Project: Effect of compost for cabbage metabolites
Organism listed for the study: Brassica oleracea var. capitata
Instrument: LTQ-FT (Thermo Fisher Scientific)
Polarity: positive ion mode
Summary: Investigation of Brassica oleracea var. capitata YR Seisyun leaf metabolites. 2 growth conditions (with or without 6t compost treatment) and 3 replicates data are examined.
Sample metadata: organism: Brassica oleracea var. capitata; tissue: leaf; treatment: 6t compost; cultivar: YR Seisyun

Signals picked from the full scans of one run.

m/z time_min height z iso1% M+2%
540.947 0.19 4.2e4 - - -
307.989 0.19 2.0e4 - - -
405.204 0.19 1.2e4 - - -
818.899 0.19 1.0e4 - - -
810.340 0.21 4.0e4 2 85 -
154.001 0.21 2.3e4 - - -
610.241 0.21 1.1e4 - - -
267.951 0.28 3.8e4 - - -
267.951 0.40 4.3e4 - - -
307.989 0.40 1.3e4 - - -
818.398 0.40 9.3e3 - - -
309.986 0.40 9.0e3 - - -
154.000 0.42 1.2e4 - - -
377.041 0.42 1.1e4 - - -
236.184 0.45 4.0e4 - - -
1123.720 0.56 1.7e4 - - -
235.184 0.61 9.2e3 - - -
307.989 0.72 7.5e3 - - -
380.032 0.83 2.5e4 - - -
154.000 0.83 1.2e4 - - -
534.936 0.83 9.5e3 - - -
810.841 0.88 2.5e4 - - -
811.439 0.88 2.2e4 - - -
154.001 0.88 1.7e4 - - -
377.041 0.88 1.7e4 - - -
609.230 0.88 1.5e4 - - -
551.352 0.88 1.4e4 - - -
1120.730 0.88 1.2e4 - - -
570.326 0.88 9.3e3 - - -
810.826 0.88 9.2e3 - - -
810.479 0.88 8.7e3 2 81 -
154.999 0.88 8.6e3 - - -
154.998 0.88 7.7e3 - - -
266.957 0.88 7.7e3 - - -
304.634 0.91 2.8e4 - - -
1101.617 0.91 2.6e4 - - -
405.447 0.91 2.5e4 - - -
812.419 0.91 2.3e4 - - -
311.992 0.91 1.9e4 - - -
311.988 0.91 1.8e4 - - -
265.952 0.91 1.8e4 - - -
405.201 0.91 1.4e4 2 78 -
611.277 0.91 1.3e4 - - -
405.451 0.91 1.3e4 - - -
811.901 0.91 1.3e4 - - -
657.266 0.91 1.2e4 - - -
153.998 0.91 1.1e4 - - -
818.872 0.91 1.1e4 - - -
611.264 0.91 1.1e4 - - -
626.344 0.91 1.0e4 - - -
267.946 0.91 8.5e3 - - -
265.949 0.91 8.3e3 - - -
310.994 0.91 8.1e3 - - -
154.997 0.91 7.7e3 - - -
550.827 0.91 7.3e3 - - -
265.955 1.06 1.6e4 - - -
236.184 1.09 3.5e4 - - -
304.642 1.16 4.5e4 - - -
540.612 1.16 4.5e4 - - -
810.340 1.16 3.3e4 - - -
812.421 1.16 2.2e4 - - -
405.461 1.16 1.9e4 - - -
541.282 1.16 1.7e4 - - -
307.989 1.16 1.7e4 - - -
579.271 1.16 1.2e4 - - -
309.986 1.16 1.2e4 - - -
1362.767 1.16 1.2e4 - - -
1080.890 1.16 1.2e4 - - -
154.999 1.16 9.0e3 - - -
405.205 1.16 8.3e3 - - -
812.921 1.19 9.6e3 - - -
235.179 1.28 4.5e4 - - -
267.951 1.28 3.7e4 - - -
834.409 1.28 2.0e4 - - -
1101.619 1.28 1.3e4 - - -
376.028 1.28 1.2e4 - - -
153.999 1.28 8.5e3 - - -
1123.053 1.28 7.9e3 - - -
154.000 1.30 9.3e3 - - -
269.948 1.30 9.0e3 - - -
379.038 1.30 7.6e3 - - -
236.185 1.38 2.3e4 - - -
1123.720 1.49 1.6e4 - - -
308.997 1.59 1.2e4 - - -
1081.224 1.59 1.1e4 - - -
312.998 1.62 3.1e4 - - -
313.992 1.62 1.2e4 - - -
1116.057 1.62 1.1e4 - - -
1114.554 1.65 2.8e4 2 133 -
812.422 1.65 2.7e4 - - -
307.989 1.65 1.6e4 - - -
304.646 1.65 1.5e4 - - -
154.000 1.65 1.5e4 - - -
608.274 1.65 1.1e4 - - -
405.196 1.67 2.4e4 - - -
834.409 1.67 2.2e4 - - -
311.992 1.67 2.0e4 - - -
405.447 1.67 2.0e4 - - -
311.988 1.67 1.7e4 - - -
570.325 1.67 1.4e4 - - -
153.998 1.67 1.2e4 - - -
1080.889 1.67 1.1e4 - - -
608.266 1.67 8.6e3 - - -
811.942 1.67 8.3e3 - - -
304.629 1.67 8.3e3 - - -
609.229 1.73 1.1e4 - - -
1080.556 1.76 9.9e3 - - -
405.210 1.78 3.6e4 - - -
380.032 1.78 3.5e4 - - -
1362.267 1.78 3.3e4 - - -
641.271 1.78 2.8e4 - - -
405.461 1.78 2.7e4 - - -
834.911 1.78 2.5e4 - - -
154.001 1.78 2.3e4 - - -
304.646 1.78 2.3e4 2 27 -
609.314 1.78 1.9e4 - - -
551.353 1.78 1.9e4 - - -
269.948 1.78 1.9e4 - - -
405.201 1.78 1.8e4 2 44 -
1123.718 1.78 1.8e4 - - -
1102.637 1.78 1.8e4 1 26 -
1104.710 1.78 1.8e4 - - -
811.877 1.78 1.8e4 - - -
379.039 1.78 1.7e4 - - -
405.451 1.78 1.6e4 - - -
657.266 1.78 1.6e4 - - -
309.986 1.78 1.4e4 - - -
579.271 1.78 1.3e4 - - -
550.853 1.78 1.3e4 - - -
203.097 1.78 1.3e4 - - -
1101.556 1.78 1.2e4 - - -
818.398 1.78 1.2e4 2 83 -
609.221 1.78 1.1e4 - - -
154.001 1.78 1.1e4 - - -
818.370 1.78 1.1e4 - - -
835.412 1.78 1.1e4 - - -
154.999 1.78 1.1e4 - - -
405.455 1.78 9.9e3 - - -
405.219 1.78 9.7e3 - - -
311.006 1.78 9.1e3 - - -
609.324 1.78 9.0e3 - - -
308.977 1.78 8.8e3 - - -
1217.517 1.78 8.8e3 - - -
378.025 1.78 8.7e3 - - -
405.470 1.78 8.6e3 - - -
154.001 1.78 8.3e3 - - -
235.186 1.78 7.7e3 - - -
304.642 2.08 2.6e4 - - -
312.998 2.19 1.7e4 - - -
1101.618 2.22 2.0e4 - - -
610.306 2.22 1.9e4 - - -
834.911 2.22 1.7e4 - - -
153.998 2.22 1.6e4 - - -
1101.767 2.22 1.5e4 - - -
1116.056 2.22 1.4e4 - - -
313.991 2.22 1.4e4 - - -
310.994 2.22 1.2e4 - - -
657.265 2.22 1.2e4 - - -
405.698 2.22 1.1e4 - - -
154.997 2.22 1.0e4 - - -
640.286 2.22 8.0e3 - - -
405.216 2.22 7.3e3 - - -
377.041 2.29 1.2e4 - - -
309.986 2.32 7.7e3 - - -
380.032 2.40 2.7e4 - - -
378.040 2.40 1.1e4 - - -
1080.220 2.40 9.0e3 - - -
1101.559 2.40 8.4e3 - - -
810.340 2.50 4.0e4 2 77 -
1360.761 2.50 4.0e4 - - -
1115.055 2.50 3.8e4 - - -
1362.266 2.50 3.6e4 - - -
810.455 2.50 2.9e4 2 100 -
834.409 2.50 2.8e4 1 50 -
405.460 2.50 2.0e4 - - -
612.290 2.50 1.9e4 - - -
405.201 2.50 1.9e4 - - -
307.989 2.50 1.9e4 - - -
269.948 2.50 1.7e4 - - -
609.314 2.50 1.6e4 - - -
570.326 2.50 1.6e4 2 71 -
1102.633 2.50 1.6e4 - - -
1080.554 2.50 1.4e4 - - -
534.937 2.50 1.4e4 - - -
626.279 2.50 1.3e4 - - -
819.916 2.50 1.2e4 - - -
313.992 2.50 1.2e4 - - -
829.389 2.50 1.2e4 - - -
154.000 2.50 1.1e4 - - -
1495.799 2.50 1.1e4 - - -
308.977 2.50 1.1e4 - - -
203.096 2.50 9.6e3 - - -
1102.776 2.50 8.8e3 - - -
376.033 2.50 8.7e3 - - -
810.476 2.50 7.9e3 - - -
154.997 2.50 7.8e3 - - -
405.218 2.50 7.7e3 - - -
405.712 2.50 7.4e3 - - -
154.000 2.55 1.1e4 - - -
1123.534 2.55 8.5e3 - - -
